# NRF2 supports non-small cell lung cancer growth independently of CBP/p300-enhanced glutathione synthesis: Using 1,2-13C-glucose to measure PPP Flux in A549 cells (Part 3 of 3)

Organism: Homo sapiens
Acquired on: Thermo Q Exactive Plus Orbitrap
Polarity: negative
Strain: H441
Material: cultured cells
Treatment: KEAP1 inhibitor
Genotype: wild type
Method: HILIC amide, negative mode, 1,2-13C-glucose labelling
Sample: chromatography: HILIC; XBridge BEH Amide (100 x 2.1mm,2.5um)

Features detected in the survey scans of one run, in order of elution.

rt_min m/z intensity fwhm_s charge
12.21 61.987 3.0e6 8 -
12.25 82.953 4.6e6 4 -
12.28 84.950 1.7e6 10 -
12.29 61.987 3.1e6 2 -
12.31 133.013 2.6e6 3 -
12.31 119.016 9.4e5 12 1
12.32 82.953 4.8e6 3 -
12.32 115.039 6.8e5 15 -
12.35 135.020 2.9e5 6 -
12.37 82.953 4.7e6 4 -
12.37 61.017 5.1e6 1 -
12.38 142.019 7.1e5 5 -
12.43 84.950 1.7e6 3 -
12.43 61.987 3.0e6 4 -
12.49 123.901 6.6e5 44 -
12.52 133.013 2.8e6 6 -
12.53 119.034 7.7e5 23 -
12.53 135.020 2.8e5 3 -
12.54 142.019 7.0e5 9 -
12.54 82.953 5.0e6 3 -
12.54 61.987 3.2e6 9 -
12.55 133.013 2.8e6 2 -
12.55 115.039 6.9e5 15 -
12.55 123.901 6.8e5 4 -
12.55 91.030 1.1e6 66 -
12.56 179.037 4.3e5 47 -
12.59 123.901 6.4e5 1 -
12.60 82.953 5.1e6 1 -
12.60 84.950 1.9e6 14 -
12.62 123.901 6.3e5 2 -
12.63 142.019 6.7e5 6 -
12.63 61.987 3.2e6 1 -
12.63 129.055 6.3e5 43 -
12.64 123.901 6.5e5 1 -
12.65 61.987 3.3e6 1 -
12.66 89.023 2.6e6 21 -
12.66 115.039 7.1e5 7 -
12.66 135.020 3.2e5 5 -
12.69 117.018 3.4e5 82 -
12.70 119.016 9.5e5 16 -
12.71 135.020 3.2e5 3 -
12.73 84.950 1.9e6 4 -
12.74 168.989 2.5e6 161 -
12.74 123.901 7.8e5 2 -
12.77 133.013 2.7e6 11 -
12.77 135.020 2.8e5 4 -
12.77 61.987 3.3e6 7 -
12.77 142.019 8.2e5 9 -
12.77 115.039 7.4e5 4 -
12.77 125.899 2.8e5 8 -
12.78 84.950 2.0e6 5 -
12.79 91.030 1.3e6 11 -
12.79 141.019 3.2e5 1 -
12.80 125.899 3.5e5 4 -
12.81 115.039 7.2e5 2 -
12.83 116.971 3.2e5 25 -
12.84 84.950 2.2e6 1 -
12.84 123.901 9.5e5 5 -
12.86 265.148 2.8e5 4 -
12.87 61.987 3.4e6 4 -
12.88 311.169 1.1e6 3 1
12.88 297.153 3.1e5 4 1
12.88 325.184 1.4e6 3 1
12.88 123.901 1.3e6 2 -
12.89 61.987 3.7e6 2 -
12.89 339.200 9.7e5 3 1
12.90 256.236 6.6e5 4 1
12.91 116.933 8.1e5 4 -
12.91 346.260 4.9e5 5 1
12.91 473.283 3.7e5 3 1
12.91 61.987 3.8e6 2 -
12.92 116.927 2.7e6 46 -
12.95 179.037 5.4e5 24 -
12.96 60.019 3.0e5 3 -
